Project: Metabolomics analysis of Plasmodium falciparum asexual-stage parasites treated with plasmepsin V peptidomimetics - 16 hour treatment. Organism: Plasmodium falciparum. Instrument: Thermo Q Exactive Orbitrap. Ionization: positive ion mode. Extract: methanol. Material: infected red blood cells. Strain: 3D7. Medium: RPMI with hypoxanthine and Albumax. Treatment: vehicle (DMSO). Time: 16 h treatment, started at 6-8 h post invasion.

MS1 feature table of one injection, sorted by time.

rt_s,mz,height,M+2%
1678,274.910,4.3e5,-
1678,454.848,1.6e5,-
1680,373.732,1.5e5,-
1682,340.314,4.5e5,-
1682,452.358,4.0e5,-
1682,163.133,2.6e5,-
1682,169.876,1.2e5,-
1682,404.232,4.5e5,-
1682,475.827,3.2e5,-
1683,679.388,3.4e5,-
1683,100.109,1.8e5,-
1684,461.854,4.1e5,-
1685,340.817,2.4e5,-
1685,475.289,2.1e5,-
1685,85.189,1.5e5,-
1686,680.451,2.0e5,-
1686,465.337,2.0e5,-
1686,143.118,1.8e5,-
1687,701.540,2.4e5,-
1688,342.265,4.1e5,-
1688,724.568,3.5e5,-
1690,679.630,4.1e5,-
1690,566.427,3.4e5,-
1691,340.424,3.2e5,-
1691,97.684,1.4e5,-
1693,462.850,3.4e5,-
1693,473.378,3.2e5,-
1693,475.289,2.0e5,-
1693,704.500,3.4e5,-
1693,453.087,1.5e5,-
1694,435.334,3.2e5,-
1696,252.927,1.1e5,-
1698,340.179,3.0e5,-
1700,393.312,1.5e5,-
1701,462.356,2.2e5,-
1701,152.070,1.8e5,-
1701,138.091,5.6e4,-
1702,277.730,1.6e5,-
1704,327.008,1.4e5,-
1704,326.280,1.2e5,-
